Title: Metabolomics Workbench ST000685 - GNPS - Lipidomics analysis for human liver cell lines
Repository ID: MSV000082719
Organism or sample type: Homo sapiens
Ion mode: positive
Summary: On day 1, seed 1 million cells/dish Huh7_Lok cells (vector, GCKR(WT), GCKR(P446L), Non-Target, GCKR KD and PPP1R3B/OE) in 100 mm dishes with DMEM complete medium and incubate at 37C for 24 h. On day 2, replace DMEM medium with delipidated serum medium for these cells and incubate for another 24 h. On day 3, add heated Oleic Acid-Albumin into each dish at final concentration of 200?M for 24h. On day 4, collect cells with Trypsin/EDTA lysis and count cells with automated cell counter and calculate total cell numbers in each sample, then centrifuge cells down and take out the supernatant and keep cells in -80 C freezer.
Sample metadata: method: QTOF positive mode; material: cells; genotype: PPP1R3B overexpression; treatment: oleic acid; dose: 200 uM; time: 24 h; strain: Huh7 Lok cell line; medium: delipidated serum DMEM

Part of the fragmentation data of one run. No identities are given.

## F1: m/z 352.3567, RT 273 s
strong (>30%): 74.0984 352.3562
medium (5-30%): 232.9222
weak (<5%): 57.0783 83.0759 95.0840 162.1286 335.2952

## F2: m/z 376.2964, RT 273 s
strong (>30%): 376.2977
medium (5-30%): 256.9606 274.9770 316.9102
weak (<5%): 98.9756 294.9379

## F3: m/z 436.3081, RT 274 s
strong (>30%): 376.2871 436.3090
medium (5-30%): 149.0216 167.0330 279.1562 391.2835 394.2988 419.3160
weak (<5%): 98.9735 261.1486 374.2715 375.9004 378.3410 392.2794

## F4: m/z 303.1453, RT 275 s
strong (>30%): 303.1454
medium (5-30%): 220.9688
weak (<5%): 62.9845 128.9545 231.0838 242.9637 286.2768

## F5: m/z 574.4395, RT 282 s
strong (>30%): 574.4370
medium (5-30%): 102.1274 279.1583 284.3345 411.3083 417.2530 473.3101
weak (<5%): 121.1017 149.0229 185.0807 205.0827 343.1793 361.1947 427.3123

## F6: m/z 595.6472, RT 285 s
strong (>30%): 284.3307
medium (5-30%): 577.4816 595.6432
weak (<5%): 535.4001

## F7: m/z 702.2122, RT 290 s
strong (>30%): 184.0721 284.3305 355.0689 371.1006 429.0877 445.1199 702.2123
medium (5-30%): 223.0633 266.9976 281.0498 297.0803 341.0177 667.1774
weak (<5%): 207.0309 285.0096 299.0615 359.0272 519.1414 519.4384 643.4276 651.1457

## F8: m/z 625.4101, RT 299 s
strong (>30%): 625.4097
medium (5-30%): 105.0699
weak (<5%): 215.1044 519.3306 565.3270 565.8368 607.3281 607.4037 623.3815

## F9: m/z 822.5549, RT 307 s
strong (>30%): 822.5585
medium (5-30%): 639.4946 763.4850
weak (<5%): 339.2886 340.2922 385.2709 386.2734 819.8731

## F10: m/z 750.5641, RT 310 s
strong (>30%): 750.5623
medium (5-30%): 184.0725 567.4376 691.4301
weak (<5%): 146.9811 478.3285 496.3395 545.4555

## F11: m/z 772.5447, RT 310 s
strong (>30%): 772.5460
medium (5-30%): 589.4803 713.4705
weak (<5%): 184.0721 313.2722 382.4415 587.5058 639.4545 685.4100 697.5197 698.5281 713.4159 714.4987 754.5386 770.0355

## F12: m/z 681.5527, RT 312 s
strong (>30%): 622.4790 681.5513
medium (5-30%): 498.4861
weak (<5%): 474.4665 492.4875 664.4579 679.3524

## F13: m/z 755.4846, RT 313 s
strong (>30%): 697.5262 755.4861
medium (5-30%): 514.4592 638.4509
weak (<5%): 184.0709 337.2729 339.2885 572.4762 572.4921 696.4673 705.4921 753.1317

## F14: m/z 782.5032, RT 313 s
strong (>30%): 599.5026 638.4537 697.5267 723.4905 724.4884
medium (5-30%): 146.9820 184.0721 207.9976 514.4543 541.4170 575.5083 577.5190 641.5125 665.4122 764.5202 780.0231
weak (<5%): 413.2788 519.4382 597.4869 700.4802 700.5358 780.0772

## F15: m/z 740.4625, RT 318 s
strong (>30%): 681.4434 740.4636
medium (5-30%): 184.0735 557.4495 681.3911
weak (<5%): 86.0957 162.9538 409.1723 490.2884 549.4857 557.3976 599.5059 680.4380 681.4916 738.1373

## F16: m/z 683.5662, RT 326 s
strong (>30%): 624.4935 683.5681
medium (5-30%): 494.4940 500.5007

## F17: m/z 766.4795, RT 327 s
strong (>30%): 766.4791
medium (5-30%): 707.4045
weak (<5%): 162.9543 184.0717 313.2704 339.2906 457.2312 490.2907 544.3442 545.4532 577.5074 583.4128 583.4669 625.5183 749.5259

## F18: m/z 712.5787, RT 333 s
strong (>30%): 529.4793 653.4724
medium (5-30%): 528.4755 652.4680

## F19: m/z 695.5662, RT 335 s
strong (>30%): 636.4962 695.5650
medium (5-30%): 184.0721 512.5002 580.5397
weak (<5%): 185.0745 482.4937 488.4813 571.4511 580.5669

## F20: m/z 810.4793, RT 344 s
strong (>30%): 625.5186 752.5194 810.4843
medium (5-30%): 184.0724 339.2893 569.4532 693.4454
weak (<5%): 725.5581

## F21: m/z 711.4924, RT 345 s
strong (>30%): 528.4750 652.4673 711.4894
medium (5-30%): 184.0733 570.4602
weak (<5%): 59.0619 146.9798 506.5053 548.4839 652.5131 668.4353

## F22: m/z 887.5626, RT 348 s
strong (>30%): 627.5331 887.5533
medium (5-30%): 184.0733 339.2894 802.5382

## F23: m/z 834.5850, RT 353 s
strong (>30%): 834.5842
medium (5-30%): 184.0725 563.3550 649.5170 676.4549
weak (<5%): 207.9978 222.0878 262.0503 410.1951 569.4507 576.3640 595.3441 604.3984 627.5355 632.4261 647.4539 660.4633 674.4503 675.4500 675.4797 679.4396 692.4459 693.4504 703.5756 720.4835 725.5555 747.5094 752.5181 832.5755

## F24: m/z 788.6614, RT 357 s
strong (>30%): 603.5351
medium (5-30%): 647.5035 730.5373
weak (<5%): 184.0729

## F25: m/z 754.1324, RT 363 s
strong (>30%): 571.4684 695.4609
medium (5-30%): 146.9811 184.0727 549.4871 728.5211 729.5247
weak (<5%): 752.1146

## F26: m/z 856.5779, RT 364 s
strong (>30%): 856.5842
medium (5-30%): 184.0733 769.4771
weak (<5%): 304.0960 504.3452 515.3729 639.3636 655.3538 669.4385 673.5110 737.4376 796.5084 797.5088 810.5494 812.5068

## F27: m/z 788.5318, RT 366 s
strong (>30%): 603.5339 647.5023 788.5358
weak (<5%): 184.0728

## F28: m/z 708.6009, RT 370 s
strong (>30%): 184.0725 708.5999
medium (5-30%): 185.0753 186.0769
weak (<5%): 187.0811

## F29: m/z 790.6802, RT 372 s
strong (>30%): 649.5175 732.5524
medium (5-30%): 184.0723 605.5419 790.6778
weak (<5%): 603.5344 604.5381

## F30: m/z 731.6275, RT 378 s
strong (>30%): 184.0733
